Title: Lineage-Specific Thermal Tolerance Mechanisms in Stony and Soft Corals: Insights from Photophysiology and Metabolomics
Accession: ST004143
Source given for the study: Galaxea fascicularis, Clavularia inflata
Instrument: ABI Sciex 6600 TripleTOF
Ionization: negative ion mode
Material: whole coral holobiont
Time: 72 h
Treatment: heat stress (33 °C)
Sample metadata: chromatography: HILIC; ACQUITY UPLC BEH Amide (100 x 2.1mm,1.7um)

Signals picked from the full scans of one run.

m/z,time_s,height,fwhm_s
129.019,280,8.0e6,9
82.041,280,5.0e6,9
98.025,280,2.7e6,3
218.104,280,8.1e5,3
356.999,280,6.0e5,15
341.021,281,5.9e5,14
89.014,281,2.7e6,10
303.233,282,1.1e6,5
486.250,282,6.4e5,7
225.089,282,5.4e5,3
124.052,283,2.0e6,73
417.021,283,5.3e5,9
116.929,283,3.7e6,3
315.039,283,3.2e6,5
276.966,283,5.5e5,10
85.006,284,1.6e6,3
99.020,285,9.6e6,5
227.006,285,2.3e6,7
205.000,285,2.2e6,18
140.010,285,7.7e5,7
243.992,285,4.9e5,10
116.025,285,4.8e6,11
112.015,285,3.4e6,11
87.020,286,4.1e6,10
106.041,287,7.6e6,11
79.030,287,4.5e6,19
194.906,287,2.2e6,7
124.007,287,1.0e6,3
82.041,288,4.7e6,7
185.022,288,2.7e6,4
210.026,288,5.6e5,3
241.108,289,9.1e5,3
106.041,290,7.2e6,5
162.041,290,6.8e6,3
98.025,290,3.0e6,9
79.957,290,1.3e6,5
132.030,290,1.3e6,3
126.003,290,1.0e6,3
281.997,290,7.8e5,3
317.049,290,5.6e5,4
112.015,290,3.3e6,5
82.030,290,2.9e6,3
89.014,290,2.7e6,7
134.000,290,2.4e6,103
114.020,290,2.0e6,182
192.959,290,1.9e6,3
176.981,290,1.9e6,2
109.004,290,1.9e6,95
173.057,290,1.1e6,7
458.083,290,7.3e5,3
136.999,290,5.5e5,19
144.067,291,9.0e6,5
71.014,291,5.1e6,3
640.243,291,6.7e5,3
557.152,291,6.3e5,3
155.046,291,5.9e5,6
75.009,292,1.0e7,9
87.020,292,4.4e6,5
206.049,292,2.5e6,3
213.025,292,3.1e6,9
169.062,292,1.9e6,14
194.059,292,1.3e6,6
168.032,292,9.0e5,93
186.042,292,5.6e5,97
71.014,293,8.5e6,2
300.094,293,7.7e6,8
161.046,293,6.0e6,16
306.120,293,3.1e6,5
175.025,293,3.0e6,16
207.051,293,1.7e6,13
657.321,293,1.3e6,5
228.073,293,1.2e6,8
73.029,293,1.2e6,11
377.193,293,1.1e6,3
142.051,293,9.5e5,14
328.071,293,6.6e5,5
400.165,293,6.2e5,6
498.231,293,5.3e5,5
85.029,294,9.6e6,7
158.082,294,9.0e6,3
193.035,294,7.8e6,11
147.030,294,6.7e6,7
204.088,294,3.6e6,4
219.101,294,1.1e6,4
230.103,294,9.1e5,4
205.083,294,8.7e5,4
114.092,294,7.7e5,3
317.172,294,5.2e5,3
1013.551,294,5.1e5,3
116.025,294,4.5e6,75
220.083,294,8.5e5,5
71.014,295,5.7e6,4
399.162,295,2.3e6,7
316.071,295,1.8e6,7
165.041,295,9.8e5,13
312.094,295,9.3e5,7
411.162,295,7.8e5,5
241.003,295,6.3e5,7
229.003,296,1.9e6,8
195.044,296,5.6e5,3
